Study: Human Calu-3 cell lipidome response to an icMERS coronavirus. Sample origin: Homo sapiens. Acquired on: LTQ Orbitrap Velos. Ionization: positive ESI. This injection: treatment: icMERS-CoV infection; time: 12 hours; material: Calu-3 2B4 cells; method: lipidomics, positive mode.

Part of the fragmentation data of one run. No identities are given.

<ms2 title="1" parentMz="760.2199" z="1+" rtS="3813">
<peak_mz>184.0736 281.0515 149.0450 299.0621 341.0180 221.0847 283.0487 417.0359 359.0294 343.0158 355.0700 301.0591 282.0520 415.0377 361.0263 225.0428 357.0678 300.0638 342.0178 340.2924 339.2897 360.0283 416.0385 147.0659 356.0710 396.3568 367.3220 239.0959</peak_mz>
<ab>100 27 25 22 21 17 15 14 13 13 11 11 10 10 9 9 9 7 7 7 7 7 6 6 6 6 5 5</ab>
</ms2>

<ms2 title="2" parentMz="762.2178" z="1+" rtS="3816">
<peak_mz>620.6965 184.0037 621.7229 505.1870 507.1506 283.0738 506.2089 431.1422 281.0499 433.2069 185.0069 282.0587 619.8615 504.1439 432.2525 284.0897 430.1454 285.0506 744.8100 429.1304 301.1155 343.1093 359.1626 743.7195 357.1401 341.0606 503.1236 356.2012</peak_mz>
<ab>100 73 39 37 35 31 23 21 21 15 15 15 11 11 11 9 8 7 6 6 6 5 5 5 4 4 4 4</ab>
</ms2>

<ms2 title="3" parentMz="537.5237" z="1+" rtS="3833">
<peak_mz>519.5658 281.2518 520.2770 282.1519 504.1960 521.1946 477.5804 407.4457 225.2227 299.2849 435.5341 379.4621 297.3263 505.2849 501.5731 495.5110 113.1452 141.0666 239.2423 169.2083 425.6547 155.1044 127.0331 267.2241 493.4453 351.4133 99.1154 211.2243</peak_mz>
<ab>100 100 86 30 29 28 21 19 17 17 17 15 14 14 11 10 10 9 9 8 8 8 7 7 7 6 6 6</ab>
</ms2>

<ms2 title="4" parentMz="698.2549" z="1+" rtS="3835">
<peak_mz>221.0845 225.0431 149.0450 281.0514 295.1032 239.0952 299.0620 207.0326 369.1222 147.0657 355.0701 167.0556 209.0117 313.1131 341.0197 285.0099 311.2959 227.0221 359.0287 312.2991</peak_mz>
<ab>100 58 44 41 33 30 27 21 15 12 10 5 4 3 2 2 2 1 1 1</ab>
</ms2>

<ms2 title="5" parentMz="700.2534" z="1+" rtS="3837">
<peak_mz>221.0847 225.0433 149.0451 281.0515 239.0952 223.0815 207.0325 227.0394 222.0848 299.0623 226.0435 147.0657 283.0484 301.0594 282.0521 300.0627 151.0414 241.0924 167.0558 150.0445 209.0295 240.0956 281.2486 295.1032 208.0330 209.0123 297.1000 169.0526</peak_mz>
<ab>100 79 75 37 35 34 27 27 26 24 19 19 19 16 13 11 11 11 10 8 8 8 7 7 7 6 6 3</ab>
</ms2>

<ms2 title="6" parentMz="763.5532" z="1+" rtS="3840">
<peak_mz>184.0735 185.0771 640.6011 186.0779 146.9818 125.0000 100.1123 285.0328 195.1510 120.9651 331.8183 514.0552 351.4237 329.2252 255.1790 496.1137 191.8891</peak_mz>
<ab>100 22 16 9 8 3 2 2 2 2 2 2 2 2 1 1 1</ab>
</ms2>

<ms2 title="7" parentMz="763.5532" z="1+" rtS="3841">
<peak_mz>640.6503 184.0426 666.6735 746.8297 665.6672 623.6815 746.0980 705.6298 644.7237 618.7980 747.6006 617.7039 495.3419 706.9166 579.6696 185.1184 639.7361 679.6983 378.4180 721.6308 719.8015 605.6864 704.1171 643.7226 702.9976 664.5444 704.7855 313.2041</peak_mz>
<ab>100 38 22 22 20 18 18 18 16 16 14 12 11 9 9 9 9 8 8 7 5 5 5 4 4 4 4 4</ab>
</ms2>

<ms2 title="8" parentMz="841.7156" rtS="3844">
<peak_mz>183.9771 823.8026 783.7612 679.8539 782.8103 781.8857 756.6677 794.7285 764.7874 656.6257 700.7540 184.8354 781.0827 743.7423</peak_mz>
<ab>100 30 5 4 4 4 2 2 2 2 1 1 1 1</ab>
</ms2>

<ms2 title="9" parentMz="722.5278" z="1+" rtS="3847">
<peak_mz>184.0734 185.0765 186.0764 291.2343 166.8770 209.9330 391.1660 280.3255 451.1353 402.7913 518.3092 158.9593 142.9483 274.1126 581.0271 452.8976 436.6507 427.7584 530.6672 451.0865</peak_mz>
<ab>100 18 7 5 5 5 5 5 4 4 4 4 4 4 4 4 4 4 4 3</ab>
</ms2>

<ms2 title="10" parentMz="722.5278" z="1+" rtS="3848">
<peak_mz>705.6321 704.6895 599.6459 480.5480 184.0288 364.2440 479.5242 703.8632 596.5267 581.5394 595.3806 663.5681 185.0717 577.6291 359.2665 687.7863 680.4251 662.6025 352.3679 496.3587 297.3008 441.3470 582.4673 664.7317 407.4622 580.6122 392.9965 627.5155</peak_mz>
<ab>100 43 35 24 23 22 18 16 15 14 13 10 10 10 10 9 9 9 7 7 7 7 6 5 5 5 5 4</ab>
</ms2>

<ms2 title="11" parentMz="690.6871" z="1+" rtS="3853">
<peak_mz>565.3442 453.2189 579.3600 439.2033 327.0780 184.0733</peak_mz>
<ab>100 55 45 30 28 8</ab>
</ms2>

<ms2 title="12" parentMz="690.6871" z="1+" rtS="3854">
<peak_mz>565.3697 579.4025 453.2167 439.2220 672.7073 496.5736 327.0755 673.6987</peak_mz>
<ab>100 45 9 7 3 3 2 1</ab>
</ms2>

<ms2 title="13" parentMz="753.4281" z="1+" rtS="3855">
<peak_mz>379.3631 361.3654 339.9885 736.4259 380.3524 735.6876 362.3541 737.3519 265.1875 734.6393 277.3112 392.2533 305.2886 263.2963</peak_mz>
<ab>100 36 24 21 7 6 3 2 2 1 1 1 1 1</ab>
</ms2>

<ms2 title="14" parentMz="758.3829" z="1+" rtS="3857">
<peak_mz>184.0734 758.3837 339.2897 367.3209 395.3519 281.0512 420.3232 415.0379 299.0627 149.0448 364.2603 341.0177 392.2939 359.0292 221.0837 355.0707 95.0853 322.3463 135.1172 489.1490 121.1021 245.1435 755.5281 426.0509 325.0025 464.8711 304.9223 564.0588</peak_mz>
<ab>100 60 58 57 44 16 11 11 10 9 9 9 8 6 5 5 5 4 3 3 3 3 3 3 3 3 3 3</ab>
</ms2>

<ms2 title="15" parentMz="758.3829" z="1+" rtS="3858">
<peak_mz>392.2982 420.4292 364.2812 740.7130 503.1076 183.9842 281.0226 367.3983 339.3905 429.1503 395.3638 446.5441 299.0686 698.6838 355.1393 739.7797 617.7631 341.1158 390.3990 741.7231 699.6138</peak_mz>
<ab>100 95 55 46 34 28 27 23 21 21 20 8 7 7 6 6 5 5 4 3 3</ab>
</ms2>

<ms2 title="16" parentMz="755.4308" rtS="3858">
<peak_mz>379.3720 738.4198 381.3923 380.4318 361.3838 363.4408 342.0132 737.5043 340.0487 736.2252 341.0425 696.5929 614.6214 393.4146 695.4940 364.2329 208.1969 416.3433 415.4156 428.0718 697.9359 453.5310 580.6689 532.5233 665.9982 291.2722 267.2075 425.4721</peak_mz>
<ab>100 83 79 51 28 27 24 23 18 9 9 5 5 3 3 3 2 2 2 2 2 2 2 2 2 2 2 2</ab>
</ms2>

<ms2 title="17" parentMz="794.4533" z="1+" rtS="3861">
<peak_mz>735.6177 751.6273 184.0132 653.7394 776.7597 670.6966 776.1058 734.6574 577.7379 611.6907 671.6982 495.4951 521.5375 669.6731 736.5859 631.6882 750.8659 777.6222 614.7431 667.5460 589.6707 493.4988 738.6290 733.6031 400.3864 632.7963 465.3546 737.7673</peak_mz>
<ab>100 44 15 13 7 6 5 5 4 4 3 3 3 3 2 2 2 2 2 2 2 2 2 2 2 2 1 1</ab>
</ms2>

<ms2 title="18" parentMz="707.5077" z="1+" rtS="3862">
<peak_mz>580.3634 454.2230 453.2192 707.5073 581.3673 579.3603 327.0783 328.0817 455.2256 329.0849 251.0469 378.1912 377.1898</peak_mz>
<ab>100 60 36 29 28 23 21 18 13 2 2 1 1</ab>
</ms2>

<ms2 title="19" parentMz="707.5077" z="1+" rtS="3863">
<peak_mz>580.4304 581.3887 579.4759 454.2434 453.2724 455.3099 689.7473</peak_mz>
<ab>100 50 24 8 4 2 2</ab>
</ms2>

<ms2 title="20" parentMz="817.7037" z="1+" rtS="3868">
<peak_mz>184.0256 185.0061 799.8282 186.0198 758.7029 757.7787 800.7806 632.7981 759.7791</peak_mz>
<ab>100 26 24 7 2 2 1 1 1</ab>
</ms2>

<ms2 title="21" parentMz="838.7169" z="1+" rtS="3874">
<peak_mz>659.7810 677.7983 658.8115 780.7378 661.7966 676.7768 779.7844 647.7988 292.3395 660.8279 293.3336 821.9161 646.8714 384.4603</peak_mz>
<ab>100 44 22 22 10 10 9 5 3 3 2 2 1 1</ab>
</ms2>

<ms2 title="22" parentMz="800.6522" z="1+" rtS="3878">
<peak_mz>184.0081 659.7214 740.7475 782.8363 560.4998 781.9658 757.6241 532.5251 504.4623 741.6472 461.5209 756.8724 783.7251 739.5481 758.6840</peak_mz>
<ab>100 13 4 4 3 3 2 2 2 2 2 1 1 1 1</ab>
</ms2>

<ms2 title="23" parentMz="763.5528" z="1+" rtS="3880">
<peak_mz>183.9765 745.6633 185.0089 639.6419 617.6375 746.5224 664.5654 578.5037 704.4542 665.7026 186.0892 703.6199 681.5121 727.8586 255.1619 747.6952 717.4318 744.6814 496.5585 689.5720 707.6276 571.6948 622.5955 565.6208 700.8087 667.5128 231.0842 683.5742</peak_mz>
<ab>100 29 28 20 19 13 11 11 9 8 8 8 8 7 7 6 6 6 6 6 5 4 4 4 4 4 4 3</ab>
</ms2>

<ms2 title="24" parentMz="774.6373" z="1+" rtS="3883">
<peak_mz>183.9815 633.6467 756.6891 731.5439 689.7281 184.9518 510.4304 757.6458 755.6819</peak_mz>
<ab>100 21 4 3 2 1 1 1 1</ab>
</ms2>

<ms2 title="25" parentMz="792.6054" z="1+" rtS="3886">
<peak_mz>607.6845 183.9510 733.5562 705.4849 651.6762 774.7050 783.3110 773.6670 668.7427 762.7387 732.6390 606.6732 645.6033 749.6073 605.6168 667.6253 185.0527 650.5859 757.7353 694.5526 707.6393 633.5280 748.6197 775.8907 718.2049 706.3864 734.4882 397.1781</peak_mz>
<ab>100 68 61 58 53 44 43 29 28 21 20 20 15 15 13 12 12 10 9 8 6 6 6 6 6 6 5 5</ab>
</ms2>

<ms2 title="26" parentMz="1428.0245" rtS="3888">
<peak_mz>1409.3981 1410.1167 1369.1011 851.6974 735.7252 1384.1111 946.6251 879.8776 853.3890 569.3405 606.4650 637.8540 1088.6298 1069.8517 1083.0844 1391.1664 907.7421 873.6305 749.7599 573.7179 1198.3048 852.6661 1384.9705 863.6991 1367.3456 875.8868 1411.3074 1186.9264</peak_mz>
<ab>100 54 49 44 33 32 29 29 28 28 27 26 26 24 23 23 22 22 21 20 20 20 17 17 17 17 17 16</ab>
</ms2>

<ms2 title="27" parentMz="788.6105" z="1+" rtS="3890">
<peak_mz>183.9893 603.6188 770.8776 647.7410 770.1454 729.5947 771.8409 728.8304 184.9737</peak_mz>
<ab>100 9 6 5 3 2 2 1 1</ab>
</ms2>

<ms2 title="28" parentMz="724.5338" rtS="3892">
<peak_mz>364.2244 706.6989 361.3076 707.6245 681.5608 600.6439 666.6292 626.5864 627.6355 705.7278 682.5197 664.6548 689.5458 601.5961 599.6513 203.1366 667.4307 583.5374 578.6118 596.5474 647.3113 597.5576 386.2614 714.9780 668.6903 466.5002 663.6583 697.5798</peak_mz>
<ab>100 34 25 25 20 18 10 9 7 6 6 5 5 5 4 3 3 3 3 2 2 2 2 2 2 2 2 2</ab>
</ms2>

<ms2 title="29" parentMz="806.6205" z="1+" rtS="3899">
<peak_mz>682.6654 707.5255 183.9613 763.7616 681.6646 706.6350 665.7194 747.3173 607.6735 788.8029 420.3220 787.7440 446.4147 789.6337 705.6556 683.7857 770.7953 719.6799 771.7228 185.0381 387.3245 763.0706 664.8149 186.0427 535.1401 549.6639 797.7022 414.2882</peak_mz>
<ab>100 40 22 20 19 18 18 14 14 12 10 10 10 8 7 6 5 5 5 4 4 4 4 3 2 2 2 2</ab>
</ms2>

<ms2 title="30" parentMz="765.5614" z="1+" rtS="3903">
<peak_mz>720.6243 706.6410 641.7427 619.6606 705.6788 667.7248 747.8002 719.6882 645.6746 184.0980 746.5864 640.7939 624.6572 707.8454 481.3123 748.7228 730.8246 606.6797 689.6832 666.9215 730.0059 415.4225 639.5829 185.0508 438.5380 704.7432 721.8732 621.6385</peak_mz>
<ab>100 54 50 50 33 29 18 15 12 10 8 7 6 5 4 4 4 4 4 4 4 4 4 3 3 3 3 3</ab>
</ms2>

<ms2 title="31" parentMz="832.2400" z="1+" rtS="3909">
<peak_mz>355.0704 221.0846 281.0514 299.0620 184.0736 149.0450 415.0371 341.0179 359.0288 285.0100 225.0432 239.0953 400.9851 266.9989 147.0657 344.9769 326.9661 429.0889 207.0324 185.0770 167.0559 418.9958 295.1030 489.0578 460.9494 475.0041 186.0776 209.0116</peak_mz>
<ab>100 47 44 32 29 28 24 24 20 17 16 14 11 10 9 8 6 6 5 4 3 3 2 2 2 2 2 1</ab>
</ms2>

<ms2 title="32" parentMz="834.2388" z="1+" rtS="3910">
<peak_mz>355.0704 357.0679 221.0845 281.0514 149.0450 356.0706 299.0621 184.0733 341.0177 417.0355 225.0431 285.0103 415.0374 283.0484 239.0952 343.0160 282.0521 359.0294 301.0589 222.0851 300.0618 223.0812 416.0379 266.9985 361.0262 147.0658 342.0186 400.9854</peak_mz>
<ab>100 73 69 55 50 48 39 37 25 24 24 22 21 20 20 18 18 17 17 16 15 14 12 12 12 11 11 10</ab>
</ms2>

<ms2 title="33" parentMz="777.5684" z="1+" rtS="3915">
<peak_mz>184.0109 185.0396 759.8725 652.8144 758.8166 186.0610 653.8220 393.3829 392.3931 721.8708 297.2380 592.7219 717.6754 741.8434 538.5325 718.7181 733.7119 385.4003 283.2768</peak_mz>
<ab>100 9 6 3 2 2 2 2 2 2 2 2 1 1 1 1 1 1 1</ab>
</ms2>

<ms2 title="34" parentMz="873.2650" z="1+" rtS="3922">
<peak_mz>813.6748 854.9036 814.6615 855.8982 599.6046 812.7691 183.9738 856.7731 830.6592 769.8529 689.0620 829.6857 785.2504 841.7374 771.7844 492.3562 593.5001 653.1174 775.7718 837.8480 488.4956 310.3657 672.7876 627.5280 741.8607 826.6703 749.6479 507.5890</peak_mz>
<ab>100 44 41 40 33 13 12 9 7 7 6 6 6 5 5 5 5 4 4 4 4 4 4 4 4 4 4 3</ab>
</ms2>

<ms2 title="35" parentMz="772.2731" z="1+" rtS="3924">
<peak_mz>221.0845 225.0432 184.0735 149.0450 281.0514 239.0952 299.0620 295.1033 207.0325 147.0658 369.1221 355.0706 167.0555 209.0118 313.1132 285.0109 341.0191 359.0275 227.0222</peak_mz>
<ab>100 50 45 40 36 30 25 24 19 13 10 10 6 4 3 2 2 1 1</ab>
</ms2>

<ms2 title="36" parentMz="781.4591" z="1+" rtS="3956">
<peak_mz>407.4307 389.4026 764.3334 339.9984 406.8041 656.6687 657.6941 721.5477 763.2061 277.2993 291.2308 762.4619 305.3002 293.2079 319.2762 263.2362</peak_mz>
<ab>100 44 27 19 6 6 3 2 1 1 1 1 1 1 1 1</ab>
</ms2>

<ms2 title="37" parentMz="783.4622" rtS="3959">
<peak_mz>723.5650 407.4316 409.4267 408.4203 724.5921 765.7430 766.4953 389.4039 391.4554 764.7900 340.0584 599.6736 342.0223 341.0695 184.0376 600.5999 658.7517 739.6419 406.4359 740.6087 659.6683 635.6698 235.1167 307.3813 641.6360 599.0367 277.2176 565.4702</peak_mz>
<ab>100 94 71 62 44 36 35 31 24 16 15 11 11 9 7 6 5 5 4 4 2 2 2 2 2 1 1 1</ab>
</ms2>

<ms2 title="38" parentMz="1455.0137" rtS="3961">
<peak_mz>851.6151 878.6647 877.5387 852.6820 603.6398 876.6251 604.6694 850.5891 1437.2781 601.6514 861.7200 602.6793 1436.6117 880.6300 875.6052 860.5696 1398.4224 836.6008 879.6476 1246.2224 854.5679 889.6290 1414.5522 849.6656 597.3895 1402.6100 575.5747 1361.4458</peak_mz>
<ab>100 86 83 71 42 41 33 31 29 20 19 18 18 16 16 13 13 13 13 13 11 11 11 10 10 10 10 10</ab>
</ms2>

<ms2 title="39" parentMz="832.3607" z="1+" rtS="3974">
<peak_mz>184.0734 177.1095 135.0627 355.0699 223.0634 185.0771 149.0446 221.0843 281.0505 207.0695 299.0617 186.0778 435.3047 125.0001 381.2641 341.0216 239.0962 415.0354 656.8477 582.4140 640.8244 577.4395 95.8708 460.9539 663.0433 523.1159 167.7957 177.1579</peak_mz>
<ab>100 17 16 15 11 11 9 8 5 5 4 4 4 4 3 3 3 3 3 3 3 2 2 2 2 2 2 2</ab>
</ms2>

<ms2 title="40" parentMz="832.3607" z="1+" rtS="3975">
<peak_mz>691.7734 815.2908 690.7871 325.1566 176.9802 183.9946 399.0400 355.0817 343.1717 473.1985 813.8356 689.7455 251.1160 207.0204 621.3801 547.0832 223.0280 620.6421 185.0099 577.0156 773.6548 281.0280 503.1749 788.5750 269.0607 772.5729 429.2213 686.8200</peak_mz>
<ab>100 74 69 67 41 25 23 21 20 17 15 13 13 13 12 11 7 6 5 4 4 4 4 3 3 3 3 3</ab>
</ms2>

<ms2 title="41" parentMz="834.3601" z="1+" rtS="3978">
<peak_mz>184.0734 135.0625 177.1095 149.0449 747.4924 223.0645 791.5938 164.0083 207.0691 355.0693 185.0775 153.0718 221.0846 281.0515 120.9666 178.1132 357.0683 207.9988 356.0676 225.0560 146.9827 610.8503 341.0159 208.0686 118.9349 417.0391 671.6581 527.1593</peak_mz>
<ab>100 34 21 15 14 13 9 9 8 8 7 6 6 5 5 4 4 4 4 4 3 3 3 3 3 3 3 3</ab>
</ms2>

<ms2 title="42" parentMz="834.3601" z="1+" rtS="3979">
<peak_mz>817.1419 791.8409 747.6848 177.0555 474.4527 355.1226 815.9907 326.2444 693.7682 775.6899 325.2669 357.1502 327.2508 184.0439 401.2908 623.2836 356.1588 649.7327 343.2723 774.6363 281.0915 473.1198 817.8104 399.2255 475.2591 496.3638 791.0330 771.0156</peak_mz>
<ab>100 68 38 38 33 32 28 26 24 23 23 23 19 19 17 14 14 14 13 12 11 11 10 10 10 8 8 8</ab>
</ms2>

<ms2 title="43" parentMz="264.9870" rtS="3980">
<peak_mz>222.9769 223.9782 264.9872 224.9789 247.2421 109.1012 221.9926 97.1011 95.0855 135.1167 149.1322 121.1014 205.9743 111.1168</peak_mz>
<ab>100 74 54 15 5 2 2 2 2 1 1 1 1 1</ab>
</ms2>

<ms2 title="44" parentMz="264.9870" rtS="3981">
<peak_mz>247.2384 177.1352 206.1510 137.0952 163.0884 248.2442 205.2137 219.1391 229.2264 134.9453 111.1053 123.0928 209.1057 149.1332 165.2051 120.9630 109.0643 191.2267 125.1218 237.1187 97.1268 163.9459 113.1302 206.9552 220.2518 139.1189 83.0257 187.1740</peak_mz>
<ab>100 7 6 6 6 6 5 5 5 5 5 4 4 4 4 4 3 3 3 3 3 3 2 2 2 2 2 2</ab>
</ms2>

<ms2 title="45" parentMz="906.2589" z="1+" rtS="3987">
<peak_mz>184.0735 355.0703 341.0177 221.0845 359.0287 281.0514 149.0449 299.0619 225.0432 285.0098 429.0887 239.0950 400.9849 415.0370 185.0770 266.9991 147.0657 207.0326 418.9948 326.9660 344.9765 125.0000 475.0023 167.0555 295.1028 489.0556 209.0117 223.0640</peak_mz>
<ab>100 67 54 50 43 37 30 26 25 21 20 16 14 13 11 10 9 8 5 5 4 3 3 3 3 2 2 1</ab>
</ms2>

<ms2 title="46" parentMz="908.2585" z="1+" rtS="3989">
<peak_mz>221.0845 355.0700 341.0176 149.0449 281.0513 359.0286 225.0432 357.0679 343.0160 356.0706 299.0618 184.0735 285.0098 361.0258 342.0181 239.0951 360.0290 222.0851 147.0658 282.0520 429.0894 431.0873 283.0486 415.0372 223.0804 301.0593 207.0323 300.0615</peak_mz>
<ab>100 91 84 74 62 61 54 52 48 46 42 39 39 36 34 31 28 22 22 21 21 20 18 18 18 18 16 15</ab>
</ms2>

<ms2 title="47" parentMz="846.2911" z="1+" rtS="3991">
<peak_mz>221.0845 225.0432 184.0735 149.0449 281.0515 239.0952 299.0618 295.1032 207.0324 147.0658 355.0703 369.1221 185.0772 209.0118 167.0557 285.0103 313.1130 341.0170 359.0284 227.0222 124.9996 266.9984</peak_mz>
<ab>100 54 46 40 34 32 25 25 18 12 12 7 6 5 4 3 3 2 2 1 1 1</ab>
</ms2>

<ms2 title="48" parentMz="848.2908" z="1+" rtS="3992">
<peak_mz>221.0844 225.0430 149.0449 281.0513 239.0951 223.0808 222.0849 207.0321 299.0617 295.1033 147.0657 226.0431 227.0395 184.0740 283.0484 282.0513 355.0704 301.0586 241.0924 296.1029 297.1007 240.0947 300.0624 167.0551 209.0287 151.0415 357.0691 209.0137</peak_mz>
<ab>100 59 50 31 29 22 22 21 21 17 14 13 13 12 11 10 9 9 8 8 7 7 7 5 5 5 4 4</ab>
</ms2>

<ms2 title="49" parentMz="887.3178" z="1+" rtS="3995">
<peak_mz>868.9750 870.0178 827.7192 828.7636 826.9238 843.8187 184.1412 844.9038 605.6315 867.8737 800.0424 504.4937 829.5952 546.7079 802.7098 741.8644 823.8245 631.7047 840.9855 604.5254 725.9228 826.2794 851.3524 712.8166 616.6820 824.7307 693.6519 810.1578</peak_mz>
<ab>100 71 53 50 39 30 25 21 17 16 14 13 13 11 11 11 11 10 10 9 9 9 8 8 8 8 8 8</ab>
</ms2>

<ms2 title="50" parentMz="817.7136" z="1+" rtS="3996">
<peak_mz>184.0148 799.8640 185.0237 676.8226 693.8029 800.7101 671.7064 757.4013 758.0710</peak_mz>
<ab>100 14 4 2 2 1 1 1 1</ab>
</ms2>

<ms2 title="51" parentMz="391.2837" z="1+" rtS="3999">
<peak_mz>148.9286 279.0964 113.0224 166.9495 261.1524 373.3206 374.2983 331.2201 347.3324 355.2749 363.3684</peak_mz>
<ab>100 97 28 22 15 11 3 3 2 2 1</ab>
</ms2>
